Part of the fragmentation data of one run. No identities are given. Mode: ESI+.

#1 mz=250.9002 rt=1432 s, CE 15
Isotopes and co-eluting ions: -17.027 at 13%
132.9053 85 | 133.9104 83 | 151.9206 84 | 151.9272 69 | 152.9220 72 | 153.9176 66 | 167.9201 100 | 178.9082 83 | 194.9064 81 | 200.9246 62

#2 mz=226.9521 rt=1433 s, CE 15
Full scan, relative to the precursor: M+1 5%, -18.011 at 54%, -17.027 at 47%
129.0454 55 | 132.9037 100 | 140.8665 30 | 149.9044 68 | 149.9092 73 | 151.9015 53 | 152.1858 36 | 167.9147 42 | 185.8852 39 | 193.8946 34

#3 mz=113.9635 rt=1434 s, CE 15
114.3472 100

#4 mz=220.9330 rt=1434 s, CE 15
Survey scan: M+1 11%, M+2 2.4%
108.0517 49 | 109.0077 36 | 132.9038 72 | 133.9132 100 | 137.9606 51 | 151.8154 42 | 151.9211 81 | 162.9851 70 | 192.9946 34 | 218.1017 70

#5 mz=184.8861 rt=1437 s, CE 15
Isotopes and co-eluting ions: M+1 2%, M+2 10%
102.0270 56 | 104.9469 67 | 122.9565 100 | 150.9118 59 | 151.0068 56 | 168.0709 59

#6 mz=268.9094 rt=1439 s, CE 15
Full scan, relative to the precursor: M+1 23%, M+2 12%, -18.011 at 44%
116.9316 69 | 178.8815 83 | 188.0009 69 | 190.8762 93 | 192.8686 87 | 205.8872 65 | 209.8887 81 | 210.8808 100 | 216.9543 91 | 233.8314 70

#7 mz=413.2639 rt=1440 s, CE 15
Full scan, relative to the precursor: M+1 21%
136.0599 32 | 204.8335 39 | 211.8581 36 | 243.7837 43 | 248.8258 41 | 265.8075 35 | 311.8347 32 | 324.9451 36 | 372.7916 38 | 413.2624 100

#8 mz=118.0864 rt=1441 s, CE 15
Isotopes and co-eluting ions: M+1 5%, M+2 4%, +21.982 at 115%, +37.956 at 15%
108.0829 73 | 116.1438 73 | 118.0846 100

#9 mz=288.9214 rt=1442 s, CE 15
141.9188 41 | 144.8693 67 | 157.8948 57 | 172.8611 43 | 193.8685 52 | 211.8727 48 | 212.8701 100 | 229.8788 74 | 236.9041 60 | 259.1042 72

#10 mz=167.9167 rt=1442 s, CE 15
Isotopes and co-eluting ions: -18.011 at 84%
104.9613 63 | 109.0117 83 | 120.9495 54 | 132.9070 100 | 138.9627 51 | 151.9129 57

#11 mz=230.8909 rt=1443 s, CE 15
113.9631 21 | 132.9036 100 | 141.1044 31 | 148.9129 27 | 149.9041 17 | 159.1147 18 | 171.8574 17 | 172.8632 17 | 173.8902 16 | 220.8831 23

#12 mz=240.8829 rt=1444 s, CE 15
113.9642 31 | 132.9063 34 | 141.8654 64 | 151.9243 100 | 153.9183 34 | 157.8926 36 | 168.9135 48 | 192.9762 34 | 195.1366 30 | 205.8780 31

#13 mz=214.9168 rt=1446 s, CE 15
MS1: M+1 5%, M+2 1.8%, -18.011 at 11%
121.0646 73 | 135.9064 65 | 136.9044 73 | 140.9162 62 | 149.0597 77 | 174.0804 58 | 177.0912 100

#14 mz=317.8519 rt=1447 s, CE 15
114.9622 52 | 134.8902 61 | 138.9336 43 | 204.8938 43 | 230.0484 56 | 235.8725 51 | 255.8078 64 | 268.8418 100 | 283.8299 44 | 286.7574 48

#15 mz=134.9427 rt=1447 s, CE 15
116.9332 100

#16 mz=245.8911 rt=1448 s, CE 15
117.9627 49 | 121.8862 43 | 144.9135 53 | 144.9175 71 | 149.9065 100 | 165.8630 43 | 166.9294 65 | 180.9438 41 | 199.9163 69 | 210.8676 43

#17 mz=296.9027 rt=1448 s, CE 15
131.0490 24 | 171.8596 29 | 172.8573 23 | 189.8668 20 | 192.8671 29 | 194.8775 16 | 209.8736 100 | 210.8700 34 | 215.1808 16 | 217.8628 21

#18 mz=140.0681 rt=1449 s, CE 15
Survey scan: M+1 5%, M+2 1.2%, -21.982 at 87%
117.0695 86 | 127.9575 100 | 130.9069 65

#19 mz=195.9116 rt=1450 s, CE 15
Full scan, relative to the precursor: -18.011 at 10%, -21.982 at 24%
120.9554 54 | 137.9302 54 | 138.9226 86 | 138.9571 93 | 143.1456 100 | 147.9249 54 | 150.9092 60 | 160.9040 71 | 167.8499 68 | 170.9266 93

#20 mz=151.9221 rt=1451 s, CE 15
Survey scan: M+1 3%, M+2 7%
118.9165 100

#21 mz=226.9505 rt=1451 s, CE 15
132.9040 76 | 133.9091 15 | 149.9089 100 | 150.9144 24 | 151.9200 25 | 156.8883 28 | 157.8771 15 | 160.8818 15 | 184.1001 17 | 209.9480 17

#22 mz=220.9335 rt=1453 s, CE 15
131.9176 94 | 132.9050 47 | 135.8275 90 | 135.9247 39 | 138.9666 100 | 150.9163 65 | 150.9790 57 | 151.9230 57 | 159.1886 86 | 191.8138 47

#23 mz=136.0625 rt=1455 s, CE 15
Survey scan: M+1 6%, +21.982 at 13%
114.2735 61 | 119.0356 100

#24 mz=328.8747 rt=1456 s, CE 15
132.9009 46 | 161.0730 65 | 174.8768 67 | 189.8322 47 | 226.8672 62 | 249.8326 66 | 249.8375 49 | 270.8465 100 | 271.8524 41 | 287.8555 40

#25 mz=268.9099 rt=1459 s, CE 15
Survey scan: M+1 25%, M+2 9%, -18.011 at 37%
132.9022 100 | 156.8888 40 | 182.9375 31 | 208.9000 30 | 210.8744 37 | 210.8840 39 | 211.8761 31 | 212.8708 73 | 224.9127 26 | 228.8962 42

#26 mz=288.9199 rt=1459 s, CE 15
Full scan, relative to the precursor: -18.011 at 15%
156.8921 90 | 172.8618 75 | 174.9339 75 | 209.8734 97 | 210.8748 66 | 211.8658 80 | 226.9198 67 | 229.8727 100 | 233.8328 90 | 245.8983 73

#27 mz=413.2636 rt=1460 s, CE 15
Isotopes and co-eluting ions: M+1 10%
256.8411 36 | 282.2987 41 | 294.7933 33 | 309.7966 36 | 311.8318 32 | 311.8461 30 | 327.8064 68 | 352.7621 54 | 355.7989 32 | 413.2635 100

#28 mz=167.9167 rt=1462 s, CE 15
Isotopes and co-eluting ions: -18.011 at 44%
104.9577 100 | 134.1086 87 | 137.9773 36 | 147.9970 64

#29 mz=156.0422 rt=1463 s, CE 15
112.9214 100

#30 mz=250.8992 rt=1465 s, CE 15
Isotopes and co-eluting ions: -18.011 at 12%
110.9535 72 | 119.9324 54 | 132.9010 95 | 133.9129 58 | 135.9144 37 | 150.9140 100 | 151.9216 51 | 167.9196 77 | 168.9230 46 | 184.9284 37

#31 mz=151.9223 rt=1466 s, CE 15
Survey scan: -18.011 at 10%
113.9642 59 | 114.9631 72 | 118.9205 100 | 130.0535 47 | 144.1756 53

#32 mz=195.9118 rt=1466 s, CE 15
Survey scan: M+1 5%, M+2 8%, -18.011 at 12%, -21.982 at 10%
120.9529 92 | 132.9044 71 | 133.9066 51 | 138.9545 36 | 150.9642 41 | 156.8941 36 | 156.9635 100 | 170.9914 46

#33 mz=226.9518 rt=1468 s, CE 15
104.9603 48 | 129.0650 38 | 132.9052 79 | 149.9045 100 | 149.9096 42 | 150.9118 31 | 156.8921 38 | 167.9191 45 | 190.9340 31 | 192.9824 33

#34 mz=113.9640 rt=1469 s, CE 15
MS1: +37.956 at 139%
103.9766 100

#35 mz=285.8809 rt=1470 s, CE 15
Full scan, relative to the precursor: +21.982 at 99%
127.8643 7 | 174.2221 7 | 180.9452 8 | 193.8685 7 | 205.8585 7 | 209.8734 100 | 210.8762 21 | 212.8723 8 | 227.8859 34 | 250.9001 10

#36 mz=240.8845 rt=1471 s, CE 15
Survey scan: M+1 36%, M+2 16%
109.9677 31 | 124.9396 53 | 156.8626 45 | 156.8894 31 | 170.9742 44 | 174.1284 38 | 176.9082 100 | 178.9311 34 | 184.8890 47 | 216.9411 41

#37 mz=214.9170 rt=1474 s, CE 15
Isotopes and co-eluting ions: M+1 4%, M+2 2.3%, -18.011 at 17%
102.9713 60 | 104.9569 48 | 135.9086 60 | 136.9050 74 | 147.0571 100 | 149.9039 63 | 151.9150 51 | 154.9007 51 | 155.0014 49 | 191.1435 49

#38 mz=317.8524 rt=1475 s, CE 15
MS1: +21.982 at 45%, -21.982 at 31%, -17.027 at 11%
135.0575 90 | 155.8613 98 | 157.1008 66 | 172.8703 79 | 176.9923 83 | 215.8322 76 | 224.8795 60 | 243.1199 60 | 252.8799 100 | 300.8408 62

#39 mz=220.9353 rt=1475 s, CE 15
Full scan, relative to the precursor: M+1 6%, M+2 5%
118.9237 42 | 131.9117 26 | 132.9030 100 | 133.9113 60 | 134.9202 24 | 151.9123 27 | 151.9260 63 | 165.8787 24 | 198.9190 26 | 201.8860 43

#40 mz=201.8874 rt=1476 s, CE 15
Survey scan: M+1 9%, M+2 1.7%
115.9560 100 | 116.9422 59 | 131.8621 44 | 132.9019 44 | 146.9087 69 | 149.9080 62 | 165.9243 78 | 185.9275 84

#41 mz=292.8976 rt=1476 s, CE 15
116.9324 76 | 167.0832 90 | 169.8620 46 | 180.8982 70 | 205.8811 60 | 209.8741 100 | 210.8807 80 | 233.1494 52 | 233.8275 90 | 234.8298 60

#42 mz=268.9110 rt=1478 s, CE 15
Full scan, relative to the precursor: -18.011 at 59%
132.9044 67 | 167.9205 100 | 196.9570 45 | 206.8978 78 | 207.8778 61 | 209.8747 57 | 210.8776 69 | 212.8687 94 | 212.8788 71 | 212.8894 69

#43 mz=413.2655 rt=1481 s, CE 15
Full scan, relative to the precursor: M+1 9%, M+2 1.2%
204.8325 99 | 206.1745 77 | 216.9767 67 | 249.8355 93 | 249.9790 100 | 266.7955 60 | 268.8663 65 | 311.8374 73 | 325.8279 71 | 327.8009 69

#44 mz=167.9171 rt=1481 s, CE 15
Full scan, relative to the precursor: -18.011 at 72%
103.9874 82 | 120.9556 87 | 122.9577 60 | 134.9422 100 | 142.9020 100

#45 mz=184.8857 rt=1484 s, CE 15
119.0628 26 | 132.9012 63 | 132.9065 68 | 134.9007 54 | 144.0184 47 | 150.9155 56 | 167.9123 47 | 180.9247 100

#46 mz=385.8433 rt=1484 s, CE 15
184.8883 54 | 239.8770 49 | 255.8542 51 | 256.8470 100 | 257.8167 74 | 274.7422 60 | 277.8134 57 | 277.8326 57 | 286.7928 48 | 352.8055 54

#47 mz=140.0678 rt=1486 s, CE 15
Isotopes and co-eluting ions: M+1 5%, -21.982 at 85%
106.6677 100 | 107.7738 67 | 108.0204 40 | 115.0177 48 | 122.6453 33

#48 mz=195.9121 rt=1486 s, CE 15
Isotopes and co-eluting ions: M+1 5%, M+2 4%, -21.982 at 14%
104.9577 43 | 113.8418 35 | 116.9491 48 | 130.9238 55 | 132.9044 90 | 136.9293 40 | 138.9610 40 | 139.9315 37 | 149.9067 38 | 150.9132 100

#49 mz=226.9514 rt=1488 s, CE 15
132.9053 86 | 133.9061 27 | 149.9044 100 | 149.9090 87 | 150.9065 26 | 160.9077 41 | 167.9184 71 | 190.9281 35 | 190.9333 48 | 194.9132 46

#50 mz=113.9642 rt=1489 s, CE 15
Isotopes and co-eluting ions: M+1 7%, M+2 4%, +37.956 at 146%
106.2588 100 | 113.9618 51

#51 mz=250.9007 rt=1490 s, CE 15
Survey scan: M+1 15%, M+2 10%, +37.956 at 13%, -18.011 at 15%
132.8998 46 | 132.9057 100 | 133.9112 39 | 138.9172 40 | 150.9115 60 | 151.9209 81 | 181.9174 82 | 184.8794 50 | 188.9143 65 | 200.9291 42

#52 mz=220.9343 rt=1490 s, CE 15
111.8921 26 | 132.9025 44 | 133.9095 19 | 133.9137 100 | 134.9177 19 | 136.0165 17 | 151.9216 53 | 173.9299 29 | 180.9099 19 | 190.0772 23

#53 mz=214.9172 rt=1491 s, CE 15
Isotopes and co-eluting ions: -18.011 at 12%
132.9049 100 | 133.9104 51 | 147.9142 59 | 150.9185 59 | 151.9187 43 | 155.8591 74 | 176.9342 56 | 196.9596 61 | 203.0012 51 | 209.8555 36

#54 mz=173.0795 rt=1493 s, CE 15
116.0601 89 | 120.9365 59 | 120.9510 100 | 127.0543 67

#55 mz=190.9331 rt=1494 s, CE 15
104.9592 58 | 130.9106 30 | 132.9026 100 | 133.9028 23 | 134.0637 45 | 134.8973 37 | 135.0417 51 | 150.9127 48 | 168.9257 59 | 174.0174 25

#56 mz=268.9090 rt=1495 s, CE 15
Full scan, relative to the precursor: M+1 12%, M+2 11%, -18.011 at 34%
113.9596 73 | 140.9576 63 | 176.8969 58 | 206.9037 64 | 209.8717 75 | 209.8863 46 | 210.8757 58 | 223.8934 44 | 228.9161 58 | 233.8629 100

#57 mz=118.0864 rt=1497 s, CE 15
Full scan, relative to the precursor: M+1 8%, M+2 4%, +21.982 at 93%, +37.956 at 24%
110.5710 100

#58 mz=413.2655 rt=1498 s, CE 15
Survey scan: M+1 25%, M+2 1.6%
136.0625 49 | 234.9303 49 | 248.8293 100 | 258.8379 51 | 265.8111 46 | 305.8612 45 | 329.8429 77 | 349.7990 61 | 349.8328 87 | 362.3589 66

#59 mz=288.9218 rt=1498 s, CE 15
126.0934 31 | 172.8618 47 | 193.8757 31 | 198.8531 38 | 209.8709 58 | 210.8759 31 | 211.8661 100 | 212.2585 42 | 214.8796 31 | 229.8671 39

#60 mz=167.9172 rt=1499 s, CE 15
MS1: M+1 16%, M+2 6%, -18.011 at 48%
110.9628 71 | 116.9288 86 | 122.9533 100 | 138.9520 86 | 150.9151 95

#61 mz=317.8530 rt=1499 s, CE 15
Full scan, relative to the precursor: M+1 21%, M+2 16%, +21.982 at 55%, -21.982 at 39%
105.0692 74 | 106.9366 81 | 170.8933 64 | 172.8675 74 | 181.9904 64 | 200.8366 53 | 207.2374 60 | 214.8860 62 | 232.8313 55 | 250.8330 100

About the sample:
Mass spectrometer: Waters SYNAPT G2-S
